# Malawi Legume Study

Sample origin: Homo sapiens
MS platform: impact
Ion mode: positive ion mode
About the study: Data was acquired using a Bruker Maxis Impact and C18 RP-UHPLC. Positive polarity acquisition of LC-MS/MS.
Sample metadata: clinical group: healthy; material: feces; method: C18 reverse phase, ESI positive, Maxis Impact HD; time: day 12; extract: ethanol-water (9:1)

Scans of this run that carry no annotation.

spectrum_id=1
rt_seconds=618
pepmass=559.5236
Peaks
    90.9814:21
    101.0768:5
    103.0488:5
    158.9677:15
    200.9575:5
    216.9257:19
    226.9536:30
    255.0127:6
    255.1884:5
    255.9819:6
    258.9590:6
    279.1904:5
    288.1535:6
    298.0225:6
    352.8975:7
    392.8306:6
    422.9842:5
    425.1334:6
    434.3155:7
    495.0300:6
    523.0049:6
    559.5170:100
$$$$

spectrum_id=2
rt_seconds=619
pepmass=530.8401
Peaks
    90.9831:23
    158.9689:45
    191.0301:3
    209.0771:3
    211.2308:4
    226.8796:3
    226.9552:100
    227.0777:4
    256.9619:4
    261.0492:3
    263.2524:3
    319.0444:4
    345.3251:4
    362.9262:4
    365.9324:3
    395.1707:4
    399.2500:3
    413.8085:3
    513.3010:4
$$$$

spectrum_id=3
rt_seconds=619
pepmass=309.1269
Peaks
    90.9837:15
    107.9650:7
    149.0855:7
    149.1287:8
    170.0371:9
    172.9810:26
    241.0217:9
    250.1037:5
    252.8984:7
    263.9412:6
    307.1068:6
    307.1544:7
    309.1309:100
$$$$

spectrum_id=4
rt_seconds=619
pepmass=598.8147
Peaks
    90.9819:8
    135.0067:4
    158.9710:12
    218.8561:4
    226.9539:100
    227.9603:6
    234.1231:4
    260.9634:5
    262.0766:4
    293.9755:5
    326.0189:4
    349.0250:4
    361.9262:4
    361.9681:6
    362.9262:27
    392.9281:6
    427.8745:4
    430.9136:16
    443.1438:5
    460.8715:5
    466.9839:5
    532.9854:8
$$$$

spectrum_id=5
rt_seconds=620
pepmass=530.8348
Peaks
    90.9841:18
    120.0893:4
    158.9689:30
    200.9537:6
    226.9555:100
    256.9720:4
    294.9384:4
    362.9384:7
    365.0205:4
    412.8592:4
    465.2364:3
    492.9954:4
    529.3286:6
$$$$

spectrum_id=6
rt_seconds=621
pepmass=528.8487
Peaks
    90.9841:29
    120.9913:3
    158.9694:41
    189.0314:3
    216.9316:5
    226.9530:100
    256.9729:3
    261.1399:4
    282.9758:4
    322.1548:3
    325.9857:4
    362.9259:7
    368.8895:4
    416.9620:3
    418.1597:3
    459.0335:4
    460.9810:4
    462.9352:4
    481.4229:4
    527.0537:3
$$$$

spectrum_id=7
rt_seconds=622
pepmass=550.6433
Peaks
    87.0525:27
    90.9842:42
    107.9790:26
    165.1253:14
    169.0366:27
    177.1181:14
    180.7932:22
    191.0261:19
    195.9742:15
    226.9559:53
    264.0916:18
    296.3353:32
    298.3490:100
    345.2312:14
    346.2352:22
    353.8966:25
    412.9607:15
    434.9423:18
    483.3846:17
    505.2029:17
    547.3356:17
    549.0105:17
$$$$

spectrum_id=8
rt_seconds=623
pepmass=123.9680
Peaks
    83.0668:7
    83.0744:10
    107.0672:25
    123.9701:100
$$$$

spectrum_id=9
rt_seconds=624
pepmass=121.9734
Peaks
    121.9721:100
    122.0765:14
$$$$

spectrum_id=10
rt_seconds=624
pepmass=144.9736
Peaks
    121.9715:100
    122.9732:5
    131.9674:13
$$$$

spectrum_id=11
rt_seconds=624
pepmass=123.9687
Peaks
    83.0656:100
    107.0634:59
    123.9718:96
$$$$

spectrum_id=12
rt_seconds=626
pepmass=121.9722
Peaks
    121.9728:100
    122.1035:35
$$$$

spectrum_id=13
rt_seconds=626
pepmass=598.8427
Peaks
    85.0342:6
    90.9859:15
    113.1056:6
    158.9688:29
    168.8906:6
    189.0194:5
    195.0976:5
    216.9251:6
    226.9562:100
    294.9367:15
    324.0450:7
    326.2186:6
    362.9318:42
    363.9223:6
    408.9657:6
    430.9073:21
    464.8663:5
    485.1466:5
    529.5121:5
    596.3719:8
    596.7390:6
    597.3113:8
$$$$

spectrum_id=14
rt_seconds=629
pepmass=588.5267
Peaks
    90.9822:44
    135.0105:52
    158.9668:40
    216.9335:68
    226.9527:76
    242.2939:40
    249.0107:46
    251.0167:58
    255.0650:38
    277.1304:46
    310.9714:68
    315.1937:56
    354.9801:40
    362.9170:70
    422.8689:46
    425.0548:38
    453.1569:38
    476.9253:44
    520.9199:50
    524.9073:42
    575.5119:72
    585.4291:100
$$$$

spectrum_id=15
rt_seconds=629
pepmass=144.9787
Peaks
    121.9720:100
    123.9684:5
    131.9660:12
$$$$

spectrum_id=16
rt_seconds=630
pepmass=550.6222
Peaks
    87.9872:13
    90.9846:10
    131.0778:12
    158.9453:10
    190.0510:10
    191.0703:11
    216.9212:9
    226.9494:11
    254.2534:12
    255.8853:16
    269.7993:13
    290.9819:10
    297.3334:11
    298.3504:100
    299.3511:15
    329.1615:14
    361.2275:11
    383.9853:10
    412.0313:11
    503.0787:10
    504.9224:11
    507.0162:10
$$$$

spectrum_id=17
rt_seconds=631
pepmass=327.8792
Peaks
    90.9843:100
    91.9837:8
    105.0074:5
    111.1227:4
    121.9869:4
    137.0547:4
    158.9299:4
    158.9684:41
    159.1532:4
    159.1714:4
    183.0679:4
    190.8883:3
    190.9121:12
    190.9715:5
    219.0670:4
    233.9103:6
    249.2640:4
    262.9005:6
    276.1584:4
    281.9031:6
    312.3187:6
    326.2422:5
$$$$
